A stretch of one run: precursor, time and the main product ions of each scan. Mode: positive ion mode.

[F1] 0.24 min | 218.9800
<pre>
62.9821 ... 16%
80.9479 ... 4%
82.9450 ... 77%
86.9929 ... 10%
90.9766 ... 23%
159.0504 ... 100%
177.0609 ... 59%
202.0558 ... 6%
</pre>

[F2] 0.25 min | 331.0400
<pre>
56.9652 ... 35%
80.9480 ... 60%
82.9450 ... 57%
96.9217 ... 100%
98.9188 ... 28%
125.1072 ... 8%
142.0173 ... 7%
162.0063 ... 5%
164.0230 ... 5%
181.0645 ... 4%
199.0755 ... 14%
200.0221 ... 5%
216.0166 ... 5%
217.0855 ... 14%
225.0542 ... 41%
243.0655 ... 54%
261.0756 ... 6%
269.0439 ... 31%
271.0283 ... 6%
287.0550 ... 81%
300.7803 ... 4%
305.0656 ... 24%
</pre>

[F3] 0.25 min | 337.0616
<pre>
62.9821 ... 4%
72.0810 ... 2%
80.9479 ... 4%
132.0031 ... 20%
138.0524 ... 8%
146.0186 ... 6%
160.0343 ... 4%
164.0293 ... 4%
175.0452 ... 11%
178.0085 ... 6%
189.0606 ... 2%
203.0765 ... 17%
204.0242 ... 31%
217.0558 ... 7%
221.0527 ... 2%
221.0871 ... 7%
233.0508 ... 6%
235.0658 ... 2%
247.0665 ... 7%
261.0456 ... 4%
279.0559 ... 20%
337.0613 ... 100%
</pre>

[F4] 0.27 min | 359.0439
<pre>
62.9821 ... 8%
96.9217 ... 3%
132.0030 ... 9%
134.0186 ... 5%
138.0525 ... 5%
146.0185 ... 5%
160.0341 ... 3%
189.0614 ... 3%
199.9904 ... 20%
204.0241 ... 15%
226.0063 ... 4%
243.0319 ... 2%
255.0325 ... 9%
257.0480 ... 9%
269.0480 ... 56%
270.0521 ... 2%
271.0639 ... 2%
287.0583 ... 17%
301.0377 ... 14%
313.0375 ... 2%
315.0531 ... 5%
359.0435 ... 100%
</pre>

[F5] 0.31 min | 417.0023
<pre>
62.9820 ... 2%
80.9480 ... 6%
199.9906 ... 27%
255.0327 ... 10%
269.0481 ... 7%
323.0199 ... 6%
337.0361 ... 6%
359.0435 ... 7%
381.0254 ... 100%
382.0291 ... 4%
</pre>

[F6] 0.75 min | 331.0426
<pre>
56.9652 ... 43%
72.9598 ... 4%
125.1073 ... 12%
130.0174 ... 4%
142.0176 ... 9%
144.0333 ... 4%
146.0123 ... 5%
160.0276 ... 4%
164.0231 ... 16%
190.0385 ... 4%
199.0756 ... 28%
201.0547 ... 4%
213.0545 ... 5%
217.0863 ... 11%
225.0545 ... 62%
231.0653 ... 10%
243.0652 ... 67%
261.0753 ... 15%
269.0442 ... 41%
287.0546 ... 100%
288.0584 ... 5%
305.0648 ... 38%
</pre>

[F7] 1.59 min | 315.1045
<pre>
127.0176 ... 11%
182.0430 ... 18%
216.1230 ... 26%
246.2343 ... 13%
315.1060 ... 100%
</pre>

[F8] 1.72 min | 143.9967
<pre>
56.9652 ... 3%
78.9971 ... 5%
84.9597 ... 100%
97.0075 ... 19%
102.0128 ... 3%
102.9701 ... 23%
120.0235 ... 52%
120.9807 ... 10%
122.0191 ... 46%
</pre>

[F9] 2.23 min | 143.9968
<pre>
78.9972 ... 5%
79.0180 ... 3%
84.9597 ... 100%
97.0075 ... 28%
102.0129 ... 5%
102.9701 ... 23%
120.0235 ... 73%
120.9807 ... 11%
122.0191 ... 74%
</pre>

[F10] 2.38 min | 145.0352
<pre>
84.9597 ... 11%
97.0075 ... 11%
104.0085 ... 3%
121.9662 ... 2%
122.0191 ... 100%
</pre>

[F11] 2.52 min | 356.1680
<pre>
60.1441 ... 2%
356.1695 ... 100%
</pre>

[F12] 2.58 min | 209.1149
<pre>
84.9598 ... 100%
87.0769 ... 5%
102.1386 ... 5%
102.9702 ... 12%
125.9854 ... 7%
143.9962 ... 11%
149.0595 ... 24%
150.8044 ... 5%
209.1147 ... 67%
</pre>

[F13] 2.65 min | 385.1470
<pre>
99.9235 ... 3%
211.0550 ... 4%
220.1329 ... 21%
385.1466 ... 100%
</pre>

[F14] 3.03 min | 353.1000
<pre>
116.8432 ... 6%
120.0808 ... 100%
121.0843 ... 8%
188.0706 ... 46%
205.0959 ... 25%
</pre>

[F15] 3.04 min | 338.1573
<pre>
229.2407 ... 4%
259.9659 ... 3%
338.1578 ... 100%
</pre>

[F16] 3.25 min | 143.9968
<pre>
56.9651 ... 2%
60.9580 ... 4%
78.9970 ... 6%
79.0181 ... 10%
84.9597 ... 78%
88.0230 ... 8%
97.0075 ... 26%
102.0128 ... 4%
102.9701 ... 21%
120.0235 ... 73%
120.9809 ... 10%
122.0191 ... 100%
</pre>

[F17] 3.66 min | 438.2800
<pre>
75.0265 ... 5%
274.2159 ... 28%
292.2271 ... 7%
438.2843 ... 100%
</pre>

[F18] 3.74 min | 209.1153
<pre>
84.0493 ... 5%
84.9598 ... 100%
85.9631 ... 7%
102.9699 ... 19%
120.9810 ... 7%
143.9967 ... 28%
149.0605 ... 11%
209.1153 ... 31%
</pre>

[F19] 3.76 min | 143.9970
<pre>
56.9652 ... 3%
60.9581 ... 10%
78.9972 ... 3%
79.0180 ... 16%
84.9598 ... 74%
88.0233 ... 19%
97.0076 ... 28%
102.9702 ... 16%
120.0236 ... 55%
120.9808 ... 5%
121.9661 ... 5%
122.0192 ... 100%
</pre>

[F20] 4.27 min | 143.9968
<pre>
56.9652 ... 5%
60.9581 ... 11%
70.0127 ... 5%
78.9972 ... 3%
79.0180 ... 35%
84.9597 ... 60%
88.0231 ... 23%
97.0075 ... 22%
102.9701 ... 16%
120.0235 ... 44%
120.9808 ... 8%
121.9660 ... 8%
122.0191 ... 100%
</pre>

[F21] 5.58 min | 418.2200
<pre>
119.0854 ... 100%
120.0888 ... 69%
121.0922 ... 19%
140.0375 ... 7%
</pre>

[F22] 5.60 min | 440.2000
<pre>
121.8457 ... 14%
192.7759 ... 17%
238.1144 ... 15%
264.8807 ... 16%
440.2025 ... 100%
</pre>

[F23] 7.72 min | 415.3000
<pre>
57.9065 ... 3%
119.0854 ... 15%
290.9793 ... 3%
376.3186 ... 100%
377.3218 ... 50%
378.3272 ... 7%
</pre>

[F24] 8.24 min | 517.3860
<pre>
74.0815 ... 7%
81.9620 ... 7%
90.9765 ... 9%
407.3362 ... 9%
517.3842 ... 100%
</pre>

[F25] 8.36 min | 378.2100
<pre>
52.8945 ... 2%
72.9372 ... 5%
90.9477 ... 5%
151.1299 ... 3%
304.8462 ... 4%
333.1501 ... 8%
335.1668 ... 54%
336.1764 ... 3%
337.1816 ... 90%
338.1844 ... 5%
353.1772 ... 5%
355.1930 ... 100%
356.1958 ... 14%
378.2064 ... 5%
</pre>

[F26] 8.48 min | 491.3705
<pre>
67.0781 ... 5%
87.0977 ... 6%
129.1079 ... 6%
211.1305 ... 100%
239.1617 ... 12%
491.3694 ... 48%
</pre>

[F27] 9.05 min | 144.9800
<pre>
62.9294 ... 22%
103.9554 ... 11%
120.9646 ... 3%
121.9660 ... 100%
144.9820 ... 4%
</pre>

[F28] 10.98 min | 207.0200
<pre>
115.9640 ... 100%
116.9715 ... 5%
133.9744 ... 33%
156.9912 ... 2%
165.9905 ... 7%
184.0012 ... 12%
</pre>

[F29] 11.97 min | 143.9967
<pre>
56.9652 ... 13%
60.9580 ... 8%
61.9282 ... 4%
62.9294 ... 13%
70.0127 ... 16%
79.0180 ... 100%
84.9597 ... 44%
88.0231 ... 68%
97.0074 ... 4%
97.0284 ... 4%
98.0964 ... 2%
102.9701 ... 10%
103.9555 ... 7%
116.9718 ... 3%
118.9670 ... 3%
119.9677 ... 3%
120.0234 ... 6%
120.9648 ... 20%
120.9799 ... 5%
121.9660 ... 72%
122.0191 ... 24%
</pre>

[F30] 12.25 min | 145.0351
<pre>
62.9294 ... 4%
84.9597 ... 11%
97.0075 ... 9%
99.0438 ... 3%
102.9702 ... 3%
103.9553 ... 3%
104.0084 ... 2%
121.9660 ... 29%
122.0191 ... 100%
</pre>

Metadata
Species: Homo sapiens
MS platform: Q Exactive
Material: blood plasma
Clinical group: healthy baseline
Sampling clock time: 8:05
Extract: methanol-water (4:1)
Time: Visit2
Method: C18 positive mode Q Exactive
Data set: ONR Primary - Human-Plasma
Repository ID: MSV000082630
